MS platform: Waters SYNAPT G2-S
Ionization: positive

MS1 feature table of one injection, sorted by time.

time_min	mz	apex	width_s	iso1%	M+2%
11.77	759.205	7.5e2	10	-	-
11.77	136.009	5.8e2	5	-	-
11.77	470.337	4.3e2	5	-	-
11.77	376.955	3.7e2	6	-	-
11.79	236.055	6.3e2	6	-	-
11.80	295.126	4.7e2	7	-	-
11.80	257.192	3.9e2	6	-	-
11.80	760.216	3.7e2	1	-	-
11.80	281.148	4.9e2	10	-	-
11.80	251.019	4.0e2	2	-	-
11.80	385.801	3.7e2	10	-	-
11.81	137.005	4.3e2	2	-	-
11.81	255.031	3.9e2	2	-	-
11.81	117.999	3.8e2	2	-	-
11.81	427.296	5.4e2	7	-	-
11.82	324.184	4.9e2	1	-	-
11.82	758.195	4.3e2	4	-	-
11.82	514.523	6.8e2	8	-	-
11.82	136.012	5.0e2	4	-	-
11.82	107.014	3.9e2	2	-	-
11.83	257.195	4.0e2	2	-	-
11.83	269.114	7.0e2	2	-	-
11.83	265.046	3.8e2	4	-	-
11.83	233.078	3.7e2	3	-	-
11.84	238.017	3.7e2	2	-	-
11.85	92.999	8.8e2	17	-	-
11.85	219.009	5.1e2	2	-	-
11.85	411.098	4.6e2	2	-	-
11.85	250.074	4.2e2	5	-	-
11.86	611.169	4.1e2	3	-	-
11.86	686.178	4.9e2	2	-	-
11.86	470.337	3.7e2	1	-	-
11.87	612.169	3.7e2	3	-	-
11.87	760.197	5.4e2	4	68	-
11.87	334.331	4.0e2	4	-	-
11.87	834.224	5.1e2	6	-	-
11.87	832.222	5.0e2	4	-	-
11.87	278.713	4.8e2	2	-	-
11.87	101.004	4.4e2	2	-	-
11.89	251.021	5.5e2	3	-	-
11.90	257.195	4.9e2	6	-	-
11.90	313.031	3.9e2	3	-	-
11.90	324.189	7.4e2	2	-	-
11.90	386.316	4.2e2	5	-	-
11.90	447.121	3.9e2	1	-	-
11.90	103.020	7.9e2	5	-	-
11.90	471.084	3.8e2	6	-	-
11.91	178.056	4.2e2	7	-	-
11.91	173.061	4.0e2	3	-	-
11.92	361.087	8.0e2	4	-	-
11.92	760.205	7.2e2	10	-	-
11.92	337.094	4.4e2	3	-	-
11.92	321.757	3.9e2	4	-	-
11.92	514.523	3.8e2	2	-	-
11.92	354.163	8.7e2	2	-	-
11.93	262.058	5.3e2	5	-	-
11.93	833.221	4.8e2	11	-	-
11.96	300.231	5.0e2	4	-	-
11.96	161.049	5.9e2	5	-	-
11.96	338.168	4.1e2	4	-	-
11.99	321.240	4.5e2	3	-	-
11.99	342.760	4.2e2	11	-	-
12.00	103.019	8.3e2	5	-	-
12.00	269.110	7.9e2	5	-	-
12.01	295.126	5.8e2	1	-	-
12.01	237.057	4.3e2	2	-	-
12.01	255.030	3.7e2	5	-	-
12.02	321.755	5.8e2	4	-	-
12.03	119.014	8.0e2	13	-	-
12.03	161.049	4.3e2	3	-	-
12.04	367.232	3.8e2	2	-	-
12.04	514.523	4.9e2	6	-	-
12.04	262.055	3.8e2	2	-	-
12.04	447.123	4.2e2	4	-	-
12.06	427.297	6.6e2	8	-	-
12.06	281.147	4.9e2	4	-	-
12.07	136.009	5.8e2	8	-	-
12.07	321.242	3.8e2	4	-	-
12.08	334.331	4.4e2	14	-	-
12.09	230.100	6.7e2	9	-	-
12.10	269.113	5.4e2	3	-	-
12.10	324.191	5.0e2	2	-	-
12.13	685.181	5.4e2	3	-	-
12.13	280.115	4.0e2	6	-	-
12.14	79.053	3.8e2	5	-	-
12.14	255.030	3.8e2	2	-	-
12.14	364.796	5.6e2	6	-	-
12.14	238.021	4.0e2	4	-	-
12.15	337.088	8.1e2	2	-	-
12.15	237.059	3.8e2	2	-	-
12.15	834.222	3.7e2	1	-	-
12.16	343.277	4.5e2	2	-	-
12.17	470.338	4.9e2	2	-	-
12.17	759.205	8.7e2	10	-	-
12.17	686.186	5.5e2	3	62	-
12.17	337.085	4.1e2	1	-	-
12.17	342.761	3.7e2	4	48	-
12.19	324.188	7.1e2	5	-	-
12.19	92.999	6.6e2	4	-	-
12.19	279.132	5.6e2	6	-	-
